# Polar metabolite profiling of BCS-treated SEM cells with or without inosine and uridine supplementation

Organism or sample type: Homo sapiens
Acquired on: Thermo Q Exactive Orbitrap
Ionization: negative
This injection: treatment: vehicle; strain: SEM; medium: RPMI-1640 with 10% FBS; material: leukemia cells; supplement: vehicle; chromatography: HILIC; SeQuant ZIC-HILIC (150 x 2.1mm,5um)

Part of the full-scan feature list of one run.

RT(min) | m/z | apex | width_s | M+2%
3.86 | 259.970 | 3.9e6 | 92 | -
3.88 | 233.982 | 1.8e7 | 91 | -
3.88 | 94.996 | 6.2e6 | 37 | -
3.88 | 258.008 | 4.4e6 | 17 | -
3.88 | 234.970 | 4.0e6 | 64 | -
3.88 | 246.985 | 1.9e6 | 12 | -
3.88 | 197.007 | 1.7e6 | 15 | -
3.90 | 152.990 | 2.2e8 | 108 | 1
3.90 | 395.015 | 3.2e6 | 13 | -
3.90 | 394.922 | 3.2e6 | 6 | -
3.90 | 235.978 | 2.8e6 | 15 | -
3.90 | 215.988 | 2.4e6 | 49 | -
3.90 | 175.976 | 1.7e6 | 26 | -
3.92 | 242.982 | 1.8e7 | 94 | -
3.92 | 212.985 | 4.7e6 | 7 | -
3.92 | 112.988 | 3.5e6 | 53 | -
3.92 | 176.018 | 1.8e6 | 22 | -
3.92 | 286.971 | 1.8e6 | 14 | -
3.93 | 229.987 | 2.8e8 | 102 | -
3.93 | 122.992 | 5.9e7 | 64 | 6
3.93 | 110.992 | 5.2e7 | 14 | -
3.93 | 231.990 | 3.0e7 | 98 | -
3.93 | 231.983 | 2.9e7 | 100 | -
3.93 | 200.018 | 2.6e7 | 101 | -
3.93 | 232.974 | 2.6e7 | 101 | -
3.93 | 244.973 | 8.7e6 | 97 | -
3.93 | 212.018 | 2.9e6 | 74 | -
3.93 | 307.003 | 2.8e6 | 33 | -
3.93 | 261.990 | 2.2e6 | 23 | -
3.95 | 273.976 | 6.4e7 | 100 | -
3.95 | 199.010 | 1.9e7 | 99 | -
3.95 | 154.986 | 1.2e7 | 78 | -
3.95 | 185.970 | 4.7e6 | 105 | -
3.95 | 123.988 | 3.9e6 | 40 | -
3.95 | 82.996 | 3.0e6 | 9 | -
3.97 | 257.981 | 3.0e9 | 102 | -
3.97 | 203.995 | 9.1e6 | 90 | -
3.97 | 226.009 | 5.5e6 | 21 | -
3.97 | 134.008 | 5.0e6 | 8 | -
3.99 | 213.992 | 1.8e7 | 97 | -
3.99 | 153.994 | 1.3e7 | 14 | -
3.99 | 124.995 | 1.1e7 | 103 | -
3.99 | 353.974 | 2.8e6 | 47 | -
3.99 | 188.985 | 2.6e6 | 30 | -
3.99 | 153.990 | 2.5e6 | 13 | -
3.99 | 176.985 | 2.3e6 | 36 | -
4.01 | 260.980 | 3.8e7 | 102 | -
4.01 | 135.987 | 7.2e6 | 106 | -
4.03 | 138.990 | 7.2e6 | 14 | -
4.03 | 395.169 | 4.7e6 | 36 | -
4.03 | 169.996 | 2.5e6 | 20 | -
4.03 | 197.992 | 2.1e6 | 17 | -
4.03 | 218.990 | 2.0e6 | 23 | -
4.03 | 151.995 | 1.8e6 | 29 | -
4.05 | 262.983 | 2.9e6 | 15 | -
4.05 | 152.986 | 2.5e6 | 9 | -
4.07 | 205.987 | 2.1e7 | 95 | -
4.07 | 151.982 | 8.9e6 | 25 | -
4.07 | 201.993 | 6.0e6 | 97 | -
4.07 | 162.003 | 5.8e6 | 84 | -
4.07 | 106.997 | 5.1e6 | 13 | -
4.07 | 108.004 | 2.1e6 | 63 | -
4.09 | 260.987 | 2.6e7 | 100 | -
4.09 | 275.972 | 6.3e6 | 90 | -
4.09 | 257.938 | 2.8e6 | 49 | -
4.09 | 305.978 | 1.8e6 | 61 | -
4.09 | 258.019 | 1.7e6 | 11 | -
4.11 | 257.872 | 8.3e6 | 11 | -
4.11 | 305.970 | 5.1e6 | 97 | -
4.13 | 155.001 | 1.9e7 | 99 | -
4.13 | 309.984 | 7.6e6 | 85 | -
4.13 | 394.923 | 3.9e6 | 5 | -
4.13 | 352.981 | 3.2e6 | 63 | -
4.13 | 199.991 | 1.6e6 | 28 | -
4.15 | 245.982 | 1.1e7 | 93 | -
4.15 | 87.884 | 8.6e6 | 46 | -
4.15 | 394.755 | 6.3e6 | 28 | -
4.15 | 152.985 | 3.2e6 | 9 | -
4.16 | 87.885 | 2.4e7 | 32 | -
4.16 | 151.982 | 9.2e6 | 8 | -
4.16 | 198.003 | 4.2e6 | 32 | -
4.16 | 258.011 | 3.2e6 | 7 | -
4.16 | 258.024 | 3.1e6 | 20 | -
4.16 | 154.997 | 2.4e6 | 5 | -
4.16 | 170.993 | 1.7e6 | 8 | -
4.18 | 110.992 | 4.7e7 | 5 | -
4.18 | 352.971 | 1.6e7 | 101 | -
4.18 | 258.088 | 5.8e6 | 38 | -
4.18 | 232.993 | 4.2e6 | 33 | -
4.18 | 394.915 | 3.4e6 | 6 | -
4.18 | 260.969 | 2.5e6 | 78 | -
4.18 | 82.996 | 1.9e6 | 14 | -
4.20 | 258.092 | 8.4e6 | 16 | -
4.20 | 395.176 | 6.4e6 | 14 | -
4.20 | 394.761 | 4.5e6 | 48 | -
4.24 | 138.987 | 4.2e8 | 102 | -
4.24 | 230.990 | 4.0e7 | 99 | -
4.24 | 204.979 | 7.6e6 | 101 | -
4.24 | 304.978 | 7.5e6 | 100 | -
4.24 | 258.008 | 5.0e6 | 14 | -
